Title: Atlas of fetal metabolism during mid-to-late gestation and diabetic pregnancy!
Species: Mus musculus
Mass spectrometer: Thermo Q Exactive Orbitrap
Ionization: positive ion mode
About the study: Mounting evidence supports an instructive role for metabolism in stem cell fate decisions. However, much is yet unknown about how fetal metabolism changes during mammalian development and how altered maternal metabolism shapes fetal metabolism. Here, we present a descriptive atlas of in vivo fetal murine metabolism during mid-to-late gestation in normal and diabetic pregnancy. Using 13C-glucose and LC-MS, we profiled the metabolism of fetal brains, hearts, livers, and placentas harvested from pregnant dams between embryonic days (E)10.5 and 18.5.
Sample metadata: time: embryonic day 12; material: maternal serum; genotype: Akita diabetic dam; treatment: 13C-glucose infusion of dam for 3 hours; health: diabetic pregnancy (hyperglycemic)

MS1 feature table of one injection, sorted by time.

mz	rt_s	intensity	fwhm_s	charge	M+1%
192.050	636	6.3e4	14	-	-
334.964	639	6.0e4	14	-	-
212.012	639	2.6e4	54	-	-
205.129	639	2.1e4	17	-	-
316.082	643	4.4e4	23	-	-
254.160	643	7.7e3	17	-	-
147.028	646	3.6e5	16	1	13
218.026	646	2.6e5	16	1	12
268.065	646	2.0e5	13	1	18
213.070	646	1.7e5	13	-	-
175.023	646	1.6e5	16	1	17
139.002	646	1.1e5	16	-	-
308.090	646	8.9e4	61	-	-
129.018	646	8.6e4	16	-	-
175.144	646	4.8e4	17	-	-
157.013	646	4.5e4	13	-	-
180.086	646	4.0e4	113	-	-
296.097	646	3.3e4	13	-	-
393.999	646	2.7e4	16	-	-
509.171	646	2.7e4	14	-	-
314.053	646	2.7e4	13	-	-
392.010	646	2.5e4	16	-	-
398.955	646	2.1e4	16	-	-
164.128	646	2.0e4	20	-	-
288.037	646	1.8e4	13	-	-
283.992	646	1.4e4	16	-	-
523.070	646	1.3e4	16	-	-
351.102	646	1.2e4	13	-	-
251.069	646	1.2e4	16	-	-
550.945	646	1.2e4	13	-	-
622.005	646	1.2e4	13	-	-
396.966	646	1.1e4	13	-	-
192.159	646	8.1e3	100	-	-
162.112	646	8.1e3	50	-	-
185.153	646	5.8e3	79	-	-
429.023	649	2.3e5	20	1	35
256.042	649	8.9e4	16	-	-
215.005	649	6.5e4	16	-	-
409.018	649	6.2e4	13	1	32
444.998	649	3.3e4	20	1	44
